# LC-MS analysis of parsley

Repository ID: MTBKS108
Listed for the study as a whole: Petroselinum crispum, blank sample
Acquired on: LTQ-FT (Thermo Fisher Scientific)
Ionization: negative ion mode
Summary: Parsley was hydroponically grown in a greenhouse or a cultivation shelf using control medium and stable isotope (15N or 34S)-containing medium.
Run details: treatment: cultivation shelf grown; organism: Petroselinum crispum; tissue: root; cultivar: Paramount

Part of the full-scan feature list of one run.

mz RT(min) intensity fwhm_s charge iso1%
337.078 20.07 5.6e4 7 - -
605.193 20.07 4.2e4 9 1 20
529.104 20.10 3.4e4 6 - -
797.220 20.10 2.8e4 6 1 30
698.037 20.10 2.0e4 6 - -
465.100 20.10 1.6e4 6 - -
695.188 20.10 1.5e4 6 - -
538.082 20.10 1.3e4 6 - -
683.082 20.10 1.2e4 8 - -
395.046 20.14 5.5e4 9 1 13
191.018 20.14 2.5e4 8 - -
517.720 20.14 2.2e4 11 - -
519.215 20.14 2.1e4 11 1 32
964.838 20.14 2.1e4 11 - -
750.211 20.14 1.9e4 11 - -
614.745 20.14 1.8e4 11 - -
516.976 20.14 1.8e4 11 - -
562.076 20.14 1.8e4 11 - -
967.433 20.14 1.7e4 11 - -
612.651 20.14 1.7e4 11 - -
1120.625 20.14 1.7e4 11 - -
747.094 20.14 1.6e4 11 - -
1124.129 20.14 1.5e4 11 - -
560.324 20.14 1.4e4 11 - -
1127.653 20.14 1.4e4 11 - -
677.028 20.14 1.3e4 11 - -
319.078 20.18 3.0e4 9 - -
435.958 20.21 5.3e4 18 1 16
407.005 20.21 1.5e4 16 - -
421.002 20.25 5.8e4 18 1 12
613.029 20.25 1.8e4 16 1 22
533.136 20.29 3.6e4 25 1 20
584.068 20.45 1.4e4 40 - -
387.114 20.72 4.3e4 42 - -
427.109 20.76 1.8e4 19 1 20
485.199 20.76 1.7e4 34 - -
469.097 20.80 2.4e4 34 1 18
725.272 20.84 2.4e4 24 1 34
544.225 20.88 3.9e4 17 1 23
473.151 20.88 3.4e4 40 - -
429.125 20.88 3.0e4 116 - -
375.106 20.88 2.9e4 117 - -
500.199 20.88 2.0e4 17 1 20
517.141 21.04 1.5e4 16 1 20
725.236 21.07 6.4e4 20 1 27
805.203 21.07 2.1e4 14 - -
514.178 21.07 1.8e4 37 - -
468.162 21.07 1.6e4 32 1 37
257.078 21.11 5.4e4 8 - -
748.650 21.11 1.3e4 44 - -
563.837 21.11 1.2e4 82 - -
843.105 21.14 1.9e4 65 - -
890.256 21.14 1.9e4 19 1 43
1120.629 21.14 1.4e4 54 - -
1124.129 21.14 1.3e4 45 - -
1127.650 21.14 1.2e4 46 - -
583.116 21.18 3.4e4 22 1 31
562.955 21.18 1.9e4 75 - -
962.257 21.18 1.6e4 98 - -
561.200 21.18 1.5e4 72 - -
550.118 21.18 1.4e4 19 - -
673.227 21.18 1.2e4 75 - -
198.988 21.22 1.6e4 13 - -
959.691 21.22 1.3e4 91 - -
635.171 21.25 3.3e4 22 1 28
808.310 21.25 2.8e4 34 1 33
437.107 21.33 1.4e4 103 - -
544.135 21.33 1.4e4 22 1 28
198.989 21.37 2.9e4 19 1 9
198.988 21.37 2.4e4 32 1 11
592.037 21.41 2.3e4 42 1 23
552.134 21.41 1.4e4 46 1 24
437.097 21.45 1.8e4 109 - -
577.082 21.45 1.5e4 35 1 29
541.105 21.52 1.7e4 33 1 25
469.097 21.72 2.1e4 29 - -
725.272 21.76 2.2e4 43 1 28
387.114 21.84 3.7e4 132 1 18
387.139 21.84 2.4e4 64 1 15
402.125 21.88 4.0e4 64 1 17
526.178 22.05 5.9e4 48 - -
469.096 22.05 2.2e4 28 1 19
527.181 22.16 1.3e4 43 - -
415.145 22.98 4.5e4 13 1 16
487.167 22.98 1.2e4 15 1 17
287.044 23.11 1.4e4 18 1 9
369.140 23.61 4.9e4 13 1 12
785.293 23.61 1.8e4 10 1 35
432.136 23.61 1.2e4 15 1 15
459.135 23.79 1.7e4 29 1 19
526.178 23.92 2.0e4 18 1 22
455.140 24.23 2.1e4 26 1 19
685.182 24.36 3.1e4 25 1 28
469.120 24.44 1.3e4 12 - -
647.204 24.72 1.5e4 11 - -
429.124 24.72 1.2e4 7 - -
487.167 24.79 2.6e4 20 - -
669.225 24.79 2.6e4 17 1 27
473.188 24.79 2.0e4 15 1 21
501.183 24.79 1.9e4 24 1 33
